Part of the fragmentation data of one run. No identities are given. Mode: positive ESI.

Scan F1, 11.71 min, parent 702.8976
430.910 <100> | 226.948 <68> | 158.960 <25> | 498.897 <17> | 362.920 <17> | 499.900 <10> | 431.921 <9> | 434.279 <9> | 700.755 <9> | 307.262 <9>

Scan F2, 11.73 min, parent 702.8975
430.910 <100> | 226.951 <72> | 158.961 <39> | 362.923 <24> | 498.900 <23> | 566.888 <23> | 294.938 <17> | 698.993 <15> | 430.966 <14> | 700.599 <14>

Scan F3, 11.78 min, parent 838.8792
226.951 <100> | 702.864 <65> | 362.924 <39> | 566.890 <34> | 430.912 <27> | 770.842 <22> | 498.900 <19> | 634.874 <17> | 158.962 <14> | 820.584 <13>

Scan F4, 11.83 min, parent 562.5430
559.563 <100> | 362.927 <62> | 226.952 <40> | 560.504 <34> | 430.916 <33> | 158.963 <21> | 560.565 <18> | 294.938 <16> | 559.379 <14> | 520.588 <7>

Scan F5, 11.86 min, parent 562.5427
559.565 <100> | 226.950 <63> | 362.927 <63> | 560.501 <63> | 430.911 <57> | 294.937 <27> | 558.580 <26> | 560.384 <24> | 560.564 <24> | 158.966 <21>

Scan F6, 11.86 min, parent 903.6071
226.950 <100> | 520.245 <88> | 606.282 <57> | 460.227 <48> | 492.255 <35> | 634.880 <28> | 504.249 <27> | 826.541 <27> | 521.254 <25> | 593.280 <25>

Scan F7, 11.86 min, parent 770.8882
226.950 <100> | 430.915 <46> | 158.962 <31> | 498.901 <27> | 566.886 <23> | 634.873 <15> | 499.915 <11> | 702.863 <10> | 235.124 <10> | 362.927 <10>

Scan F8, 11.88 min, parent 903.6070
226.951 <100> | 520.244 <46> | 634.872 <39> | 362.922 <36> | 770.855 <33> | 702.858 <31> | 566.890 <31> | 430.915 <30> | 492.254 <24> | 606.279 <23>

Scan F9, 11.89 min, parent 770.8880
226.951 <100> | 430.912 <40> | 566.884 <32> | 158.962 <29> | 362.922 <20> | 634.873 <18> | 498.899 <17> | 702.867 <11> | 178.062 <11> | 635.873 <10>

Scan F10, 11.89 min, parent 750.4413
709.382 <100> | 711.377 <52> | 710.383 <44> | 226.951 <20> | 746.851 <19> | 747.851 <13> | 158.961 <10> | 695.349 <10> | 712.386 <10> | 747.662 <9>

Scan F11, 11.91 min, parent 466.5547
158.960 <100> | 226.950 <68> | 242.281 <52> | 464.519 <39> | 332.907 <30> | 294.930 <26> | 464.744 <26> | 214.251 <26> | 270.332 <24> | 207.889 <24>

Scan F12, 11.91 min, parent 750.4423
709.380 <100> | 710.383 <47> | 711.382 <46> | 712.376 <29> | 494.556 <15> | 226.946 <14> | 747.853 <14> | 746.857 <11> | 695.343 <10> | 713.406 <10>

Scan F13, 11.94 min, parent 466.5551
464.515 <100> | 158.963 <81> | 140.067 <62> | 360.411 <62> | 214.251 <61> | 226.258 <61> | 430.903 <55> | 240.267 <51> | 293.275 <50> | 242.280 <49>

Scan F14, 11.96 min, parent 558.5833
520.665 <100> | 395.385 <96> | 555.331 <92> | 158.969 <87> | 246.122 <87> | 216.921 <79> | 282.301 <79> | 555.584 <77> | 556.569 <70> | 334.229 <66>

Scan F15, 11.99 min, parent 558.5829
385.825 <100> | 158.958 <83> | 555.856 <76> | 294.934 <74> | 521.172 <74> | 556.578 <74> | 291.292 <72> | 352.901 <72> | 226.950 <69> | 526.328 <69>

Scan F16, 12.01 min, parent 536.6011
284.292 <100> | 298.270 <60> | 520.502 <37> | 284.257 <36> | 520.577 <34> | 493.520 <29> | 533.572 <28> | 534.558 <28> | 283.308 <25> | 97.102 <24>

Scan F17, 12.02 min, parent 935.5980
226.950 <100> | 933.571 <52> | 770.847 <48> | 504.244 <47> | 430.908 <45> | 579.257 <39> | 503.240 <38> | 702.862 <38> | 158.959 <35> | 659.244 <34>

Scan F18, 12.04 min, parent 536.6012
284.292 <100> | 298.274 <89> | 256.276 <79> | 163.921 <55> | 338.380 <53> | 522.518 <52> | 533.326 <52> | 312.284 <50> | 145.138 <50> | 304.957 <50>

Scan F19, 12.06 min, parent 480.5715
478.494 <100> | 156.142 <80> | 240.276 <80> | 477.501 <77> | 350.272 <75> | 107.963 <72> | 254.290 <61> | 228.257 <59> | 373.206 <58> | 375.255 <57>

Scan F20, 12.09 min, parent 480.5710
256.257 <100> | 243.939 <62> | 422.015 <55> | 478.530 <55> | 242.282 <52> | 436.972 <52> | 228.270 <51> | 228.234 <50> | 477.300 <46> | 478.475 <45>

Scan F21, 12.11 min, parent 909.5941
226.949 <100> | 905.569 <96> | 577.270 <55> | 906.569 <51> | 634.870 <49> | 576.271 <38> | 158.962 <34> | 662.303 <34> | 663.305 <31> | 362.922 <30>

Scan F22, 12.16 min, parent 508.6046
506.527 <100> | 505.495 <70> | 371.174 <55> | 506.570 <51> | 258.281 <50> | 226.949 <47> | 272.938 <46> | 262.869 <45> | 242.281 <44> | 505.316 <43>

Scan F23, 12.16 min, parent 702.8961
226.951 <100> | 430.917 <66> | 158.964 <40> | 498.906 <20> | 362.928 <17> | 700.518 <14> | 566.884 <13> | 700.559 <13> | 227.956 <12> | 498.996 <10>

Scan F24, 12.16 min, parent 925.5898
683.288 <100> | 226.951 <89> | 684.290 <56> | 597.260 <33> | 540.249 <23> | 923.545 <21> | 539.240 <20> | 854.841 <19> | 362.929 <19> | 685.291 <18>

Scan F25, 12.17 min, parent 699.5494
226.951 <100> | 430.913 <64> | 362.928 <29> | 158.962 <27> | 566.897 <26> | 562.513 <18> | 498.909 <16> | 323.269 <12> | 563.524 <11> | 697.518 <11>

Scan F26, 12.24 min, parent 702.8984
226.948 <100> | 430.907 <54> | 158.959 <30> | 362.923 <20> | 498.898 <17> | 566.893 <15> | 431.910 <10> | 686.565 <10> | 363.927 <9> | 265.894 <8>

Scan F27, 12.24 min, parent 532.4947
530.524 <100> | 226.949 <72> | 158.958 <28> | 284.290 <15> | 228.955 <10> | 262.878 <10> | 494.362 <9> | 530.592 <9> | 305.122 <9> | 397.079 <9>

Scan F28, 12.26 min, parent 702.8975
226.948 <100> | 430.910 <66> | 158.961 <38> | 362.925 <30> | 566.881 <28> | 668.407 <10> | 548.508 <10> | 159.962 <10> | 498.900 <9> | 574.479 <9>

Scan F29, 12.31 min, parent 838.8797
226.949 <100> | 566.889 <38> | 702.858 <31> | 430.911 <23> | 499.901 <15> | 158.961 <15> | 770.846 <13> | 362.922 <12> | 498.896 <12> | 420.886 <11>

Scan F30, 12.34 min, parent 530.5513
226.950 <100> | 528.545 <29> | 158.960 <19> | 528.307 <13> | 463.797 <12> | 391.155 <10> | 431.912 <9> | 527.443 <9> | 200.949 <8> | 483.094 <8>

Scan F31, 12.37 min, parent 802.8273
226.950 <100> | 430.913 <35> | 634.869 <33> | 498.905 <30> | 362.919 <20> | 158.960 <19> | 799.549 <14> | 261.153 <13> | 495.562 <12> | 146.118 <11>

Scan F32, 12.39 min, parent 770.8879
498.898 <100> | 430.911 <85> | 226.949 <85> | 362.923 <60> | 566.889 <52> | 634.871 <43> | 158.961 <38> | 499.903 <16> | 431.915 <15> | 227.952 <14>

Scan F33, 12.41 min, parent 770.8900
226.949 <100> | 498.897 <77> | 430.913 <54> | 566.886 <49> | 362.924 <47> | 158.961 <30> | 634.871 <17> | 702.860 <17> | 635.876 <15> | 567.900 <15>

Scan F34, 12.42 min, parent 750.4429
709.382 <100> | 711.379 <50> | 710.379 <41> | 226.950 <21> | 712.377 <14> | 747.846 <13> | 494.565 <12> | 748.551 <12> | 158.961 <11> | 253.100 <9>

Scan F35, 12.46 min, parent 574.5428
530.526 <100> | 572.540 <64> | 531.516 <58> | 226.948 <51> | 572.575 <50> | 571.866 <38> | 135.020 <36> | 406.955 <36> | 430.927 <35> | 548.147 <35>

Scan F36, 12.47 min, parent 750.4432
709.381 <100> | 710.384 <31> | 712.378 <25> | 711.378 <18> | 430.904 <18> | 158.965 <17> | 226.950 <12> | 494.553 <12> | 617.304 <12> | 327.230 <10>

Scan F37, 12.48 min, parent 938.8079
226.950 <100> | 430.910 <29> | 158.961 <17> | 702.873 <16> | 566.874 <15> | 935.598 <14> | 362.920 <13> | 634.867 <12> | 770.840 <12> | 924.541 <11>

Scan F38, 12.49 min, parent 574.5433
530.529 <100> | 226.949 <55> | 342.946 <48> | 371.159 <44> | 392.423 <43> | 531.512 <42> | 419.342 <37> | 572.563 <37> | 374.233 <36> | 420.896 <36>

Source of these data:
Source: Cyanobacteria
MS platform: maXis
Preparation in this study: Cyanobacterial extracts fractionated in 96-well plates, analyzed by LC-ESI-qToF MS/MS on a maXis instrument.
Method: LC-ESI-qToF MS/MS, maXis
Dataset: Cyanobacteria
Repository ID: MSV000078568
